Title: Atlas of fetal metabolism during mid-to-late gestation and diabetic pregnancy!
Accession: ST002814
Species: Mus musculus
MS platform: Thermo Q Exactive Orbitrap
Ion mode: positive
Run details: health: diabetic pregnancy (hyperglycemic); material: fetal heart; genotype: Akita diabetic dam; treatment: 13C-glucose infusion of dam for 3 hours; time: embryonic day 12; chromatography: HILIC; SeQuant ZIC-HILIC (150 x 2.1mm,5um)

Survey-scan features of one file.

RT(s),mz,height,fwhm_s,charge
474,301.142,9.3e4,19,-
474,168.032,7.8e4,34,-
474,301.133,7.4e4,22,-
474,155.042,6.5e4,22,-
474,201.054,5.0e4,16,-
474,156.070,5.0e4,12,-
474,87.045,4.0e4,16,-
474,657.273,3.5e4,12,-
474,298.123,2.5e4,19,-
474,428.176,2.1e4,22,-
477,293.091,2.3e5,24,-
477,315.158,1.8e5,25,-
477,360.150,1.5e5,59,-
477,219.097,1.5e5,19,-
477,107.053,1.1e5,12,-
477,273.075,9.7e4,19,-
477,265.023,8.4e4,21,-
477,318.129,6.8e4,68,-
477,309.087,6.7e4,25,-
477,245.113,6.4e4,19,-
477,266.123,6.4e4,19,-
477,233.077,6.1e4,19,-
477,316.076,5.0e4,19,-
477,116.107,4.1e4,19,-
477,212.115,3.4e4,16,-
480,359.148,2.5e5,34,-
480,148.108,1.8e5,31,-
480,310.056,1.5e5,21,1
480,98.984,1.0e5,9,-
480,393.117,8.3e4,18,-
480,296.090,8.1e4,28,-
480,148.011,7.2e4,15,-
480,575.141,7.0e4,18,-
480,276.084,6.6e4,28,-
480,581.161,5.2e4,15,-
480,596.155,5.1e4,12,-
480,363.106,5.0e4,15,-
480,440.144,4.6e4,12,-
480,311.121,4.3e4,19,-
480,160.097,3.9e4,31,-
480,252.108,3.7e4,22,-
480,275.081,2.1e4,12,-
483,148.054,2.6e5,28,-
483,441.148,2.2e5,22,1
483,270.064,2.0e5,31,1
483,438.138,1.2e5,22,1
483,305.101,9.7e4,24,-
483,764.229,7.8e4,15,-
483,361.154,7.7e4,34,-
483,758.206,7.5e4,15,-
483,152.049,7.3e4,15,-
483,150.046,6.4e4,25,-
483,491.156,6.4e4,22,-
483,503.131,6.1e4,15,-
483,85.048,5.5e4,34,-
483,203.114,5.3e4,18,-
483,148.046,4.9e4,31,-
483,238.045,4.6e4,22,-
483,80.973,3.9e4,22,-
483,292.077,3.5e4,21,-
483,763.227,3.2e4,34,-
483,78.047,2.3e4,12,-
486,437.134,2.3e5,18,-
486,184.272,2.1e5,15,-
486,175.071,2.1e5,28,-
486,148.065,1.7e5,31,-
486,474.151,1.1e5,22,-
486,499.143,1.0e5,25,-
486,86.096,9.3e4,15,-
486,148.068,8.8e4,22,-
486,149.045,7.3e4,25,-
486,263.049,7.1e4,44,-
486,184.282,5.6e4,15,-
486,425.043,5.6e4,28,-
486,109.060,4.3e4,18,-
486,164.092,3.9e4,31,-
486,499.161,3.8e4,25,-
489,102.055,2.8e5,25,-
489,125.000,2.5e5,22,-
489,98.984,1.9e5,12,-
489,202.071,1.5e5,25,-
489,339.142,1.4e5,25,-
489,339.107,1.3e5,19,-
489,799.241,1.2e5,28,1
489,264.047,8.7e4,47,-
489,103.059,6.4e4,28,-
489,246.079,5.5e4,31,-
489,104.062,4.7e4,28,-
489,150.048,4.5e4,28,-
489,131.034,4.1e4,19,-
489,150.018,4.0e4,22,-
489,207.159,3.9e4,59,-
489,98.982,3.7e4,15,-
489,150.075,3.5e4,28,-
489,104.106,2.7e4,25,-
492,493.122,2.8e5,25,1
492,148.055,2.7e5,9,-
492,148.067,2.4e5,31,-
492,654.206,1.3e5,19,1
492,351.110,1.1e5,22,-
492,164.074,1.0e5,19,-
492,263.054,1.0e5,40,-
492,88.113,1.0e5,19,-
492,550.205,8.8e4,12,-
492,331.126,6.3e4,22,-
492,421.111,6.2e4,25,-
492,578.227,5.6e4,12,-
492,91.784,5.1e4,15,-
492,156.042,4.2e4,19,-
495,297.588,1.7e5,16,-
495,582.210,1.5e5,16,-
495,359.168,1.2e5,22,-
495,148.053,8.1e4,31,-
495,86.096,7.7e4,25,-
495,149.043,5.8e4,31,-
495,264.054,4.4e4,44,-
495,377.150,4.0e4,25,-
495,515.105,3.6e4,19,-
495,111.056,2.3e4,88,-
498,159.076,2.5e5,28,-
498,137.055,2.4e5,13,1
498,325.120,1.1e5,19,-
498,336.140,9.9e4,22,-
498,331.069,7.3e4,25,-
498,274.103,5.7e4,16,-
498,318.048,4.9e4,19,-
502,158.045,1.8e5,22,-
502,170.042,1.4e5,19,-
502,144.066,1.3e5,22,-
502,381.103,1.1e5,12,-
502,284.032,8.2e4,13,-
502,285.119,7.5e4,19,-
502,417.143,6.0e4,19,-
502,384.115,5.9e4,22,-
502,340.096,5.5e4,13,-
502,134.027,5.1e4,16,-
502,153.077,3.2e4,13,-
502,166.107,2.6e4,54,-
502,141.114,2.0e4,48,-
504,116.035,1.9e5,22,-
504,339.093,1.4e5,16,-
504,250.051,9.5e4,22,-
504,428.178,7.4e4,19,-
504,358.122,6.8e4,16,-
504,378.069,5.2e4,16,-
504,271.104,4.8e4,19,-
504,134.050,4.5e4,16,-
504,490.176,4.2e4,16,-
504,89.043,4.2e4,22,-
504,356.087,3.2e4,19,-
504,249.054,3.1e4,19,-
504,134.086,3.0e4,16,-
504,118.041,2.5e4,12,-
504,450.158,2.4e4,12,-
508,156.027,1.7e5,12,-
508,88.040,1.7e5,22,-
508,365.105,1.3e5,22,-
508,198.037,1.1e5,16,-
508,340.028,9.7e4,28,-
508,227.223,7.8e4,28,-
508,178.009,6.6e4,16,-
508,117.038,5.6e4,19,-
508,157.030,4.4e4,12,-
508,220.081,4.1e4,35,-
508,511.096,3.6e4,16,-
508,226.038,3.1e4,25,-
508,74.024,2.9e4,19,-
508,157.061,2.1e4,13,-
508,270.100,1.7e4,16,-
511,560.079,1.1e5,19,1
511,476.161,7.5e4,19,-
511,306.058,7.4e4,13,-
511,134.062,6.9e4,25,-
511,195.003,6.7e4,13,-
511,306.075,5.0e4,22,-
511,134.004,4.9e4,22,-
511,417.091,4.2e4,13,-
511,302.064,4.0e4,22,-
511,456.201,3.6e4,25,-
511,156.057,3.1e4,35,-
511,255.009,3.0e4,13,-
511,304.100,2.8e4,16,-
511,328.125,2.2e4,13,-
511,148.004,2.2e4,12,-
511,432.238,1.8e4,169,-
511,182.045,1.4e4,16,-
511,323.101,1.4e4,16,-
511,189.059,1.3e4,16,-
511,169.133,1.2e4,52,-
514,561.197,2.6e5,19,1
514,173.021,2.4e5,19,-
514,311.116,1.7e5,19,-
514,312.120,1.5e5,19,-
514,316.133,1.5e5,19,1
514,431.072,1.2e5,22,1
514,282.118,9.7e4,19,-
514,567.217,9.4e4,19,1
514,313.123,7.7e4,19,-
514,741.126,5.2e4,16,-
514,292.102,4.9e4,22,1
514,188.055,4.5e4,22,-
514,564.207,4.2e4,19,-
514,314.126,3.9e4,16,-
514,345.132,3.8e4,19,-
514,116.107,3.8e4,31,-
514,313.175,3.5e4,179,-
514,176.031,3.4e4,13,-
514,315.129,3.2e4,16,-
514,190.047,2.5e4,16,-
514,343.123,2.5e4,22,-
514,280.103,2.0e4,25,-
514,260.088,1.9e4,19,-
514,172.072,1.9e4,19,-
514,791.154,1.7e4,19,-
514,233.027,1.7e4,22,-
514,248.170,1.5e4,166,-
517,205.082,2.2e5,22,1
517,136.097,1.0e5,22,-
517,212.052,5.6e4,22,-
517,212.014,5.3e4,32,-
517,345.080,3.9e4,13,-
517,384.057,3.0e4,16,-
517,164.055,3.0e4,19,-
517,652.053,2.4e4,22,-
517,312.002,2.1e4,19,-
517,112.051,1.6e4,59,-
517,566.213,1.3e4,13,-
520,395.109,2.3e5,22,1
520,630.071,1.1e5,25,1
520,212.032,5.2e4,13,-
520,661.054,3.9e4,16,-
520,249.999,3.5e4,25,-
520,210.061,3.1e4,25,-
520,175.083,2.8e4,19,-
520,212.007,2.5e4,29,-
520,536.079,2.4e4,13,-
520,192.050,2.3e4,19,-
520,422.035,2.2e4,19,-
520,863.088,1.9e4,16,-
520,606.145,1.9e4,13,-
520,342.069,1.8e4,16,-
520,359.096,1.7e4,16,-
520,204.123,1.3e4,277,-
520,186.149,1.2e4,185,-
520,342.202,1.2e4,36,-
523,819.124,2.1e5,19,1
523,290.020,1.7e5,19,-
523,639.072,1.6e5,19,1
523,195.043,1.5e5,22,-
523,445.061,1.5e5,16,-
523,634.114,1.3e5,13,-
523,216.014,1.2e5,22,-
523,168.029,9.3e4,44,-
523,213.040,8.8e4,19,-
523,325.043,8.4e4,22,-
523,614.109,8.2e4,19,1
523,450.018,7.2e4,25,-
523,317.065,6.6e4,29,-
523,841.106,5.2e4,19,-
523,114.067,5.1e4,42,-
523,483.045,4.4e4,16,-
523,850.107,4.2e4,13,-
523,146.027,4.0e4,25,-
523,250.092,3.8e4,35,-
523,656.096,3.5e4,13,-
523,315.106,3.5e4,16,-
523,138.055,3.2e4,22,-
523,309.094,2.9e4,52,-
523,631.135,2.8e4,16,-
523,195.017,2.5e4,16,-
523,268.066,2.4e4,19,-
523,176.067,2.3e4,16,-
523,450.127,1.8e4,19,-
523,422.224,1.5e4,13,-
523,618.182,1.4e4,48,-
523,299.054,1.4e4,19,-
523,168.066,1.3e4,19,-
523,646.039,1.3e4,13,-
523,614.180,1.2e4,26,-
523,310.087,1.1e4,39,-
523,158.097,1.1e4,26,-
527,615.154,1.5e5,19,1
527,611.099,1.0e5,22,1
527,212.011,8.1e4,10,-
527,300.038,8.1e4,29,-
527,212.078,6.7e4,22,-
527,212.033,6.3e4,19,-
527,260.053,5.2e4,19,-
527,613.105,3.1e4,22,-
527,250.056,3.1e4,16,-
527,90.092,3.1e4,42,-
527,211.960,3.0e4,19,-
527,282.028,3.0e4,32,-
527,323.181,2.9e4,16,-
527,442.185,2.5e4,19,-
527,515.148,2.4e4,16,-
527,291.016,2.3e4,13,-
527,257.150,2.0e4,28,-
527,237.996,1.9e4,19,-
527,618.162,1.7e4,16,-
527,244.190,1.6e4,218,-
527,171.005,1.6e4,13,-
527,189.113,1.2e4,49,-
527,280.162,9.4e3,16,-
530,191.066,1.3e5,23,-
530,217.155,6.9e4,26,-
530,564.098,6.2e4,13,-
530,262.068,3.0e4,19,-
530,169.024,2.7e4,13,-
530,365.207,1.7e4,52,-
530,290.048,1.7e4,29,-
530,272.088,1.5e4,16,-
530,347.167,1.4e4,13,-
530,245.042,1.2e4,13,-
530,284.295,1.0e4,36,-
533,235.092,1.5e5,19,1
533,569.056,1.0e5,19,1
533,375.044,1.0e5,16,-
533,749.108,1.0e5,16,1
533,296.097,4.2e4,26,-
533,74.097,3.5e4,39,-
533,413.029,3.4e4,13,-
533,516.064,3.4e4,13,-
533,771.090,2.9e4,13,-
533,591.039,2.4e4,13,-
533,292.114,2.1e4,16,-
533,611.232,2.0e4,19,-
533,152.093,2.0e4,149,-
533,157.097,1.8e4,82,-
533,302.117,1.6e4,16,-
533,277.139,1.6e4,13,-
533,278.087,1.5e4,19,-
533,214.014,1.4e4,26,-
533,298.104,1.3e4,23,-
533,428.112,1.2e4,13,-
536,315.158,1.4e5,48,1
536,309.165,1.1e5,19,1
536,494.081,1.1e5,13,-
536,422.124,6.0e4,23,-
536,382.134,5.6e4,26,-
536,315.186,4.5e4,19,-
536,890.127,4.2e4,13,-
536,382.200,3.5e4,23,-
536,241.049,2.6e4,23,-
536,441.057,2.6e4,16,-
536,156.070,1.9e4,16,-
536,757.196,1.7e4,13,-
536,582.076,1.5e4,16,-
536,469.106,1.5e4,13,-
536,252.144,1.3e4,154,-
536,312.175,1.3e4,13,-
536,89.071,1.1e4,254,-
540,565.083,1.6e5,16,-
540,446.046,1.5e5,16,-
540,325.092,1.4e5,19,-
540,250.051,1.2e5,16,-
540,220.004,1.2e5,23,-
540,343.012,1.0e5,16,-
540,262.103,9.0e4,29,1
540,327.009,6.5e4,19,-
540,466.020,6.3e4,13,-
540,185.990,6.0e4,19,-
540,232.140,5.5e4,16,-
540,349.054,5.2e4,19,-
540,146.165,4.8e4,13,-
540,710.075,3.8e4,16,-
540,262.026,3.4e4,19,-
540,375.096,3.1e4,16,-
540,220.999,2.9e4,13,-
540,364.994,2.8e4,13,-
540,362.019,2.2e4,13,-
540,541.164,2.1e4,13,-
540,246.049,1.8e4,13,-
540,312.131,1.8e4,16,-
540,321.001,1.7e4,16,-
540,231.026,1.6e4,19,-
540,205.022,1.6e4,13,-
540,236.073,1.5e4,13,-
540,522.202,1.4e4,26,-
540,431.091,1.4e4,13,-
540,346.041,1.4e4,30,-
543,276.155,2.7e5,16,1
543,268.103,9.8e4,23,1
543,212.126,8.2e4,23,-
543,295.150,7.2e4,19,1
543,205.035,5.7e4,26,-
543,142.007,5.0e4,26,-
543,221.077,4.8e4,23,-
543,179.982,4.6e4,26,-
543,131.118,4.4e4,23,-
543,494.133,4.0e4,16,-
543,142.032,3.8e4,23,-
543,319.161,3.6e4,13,-
543,142.071,3.5e4,16,-
543,184.045,3.3e4,27,-
543,301.170,2.9e4,20,-
543,156.054,2.2e4,23,-
543,241.986,2.0e4,16,-
543,143.024,2.0e4,20,-
543,142.049,1.8e4,13,-
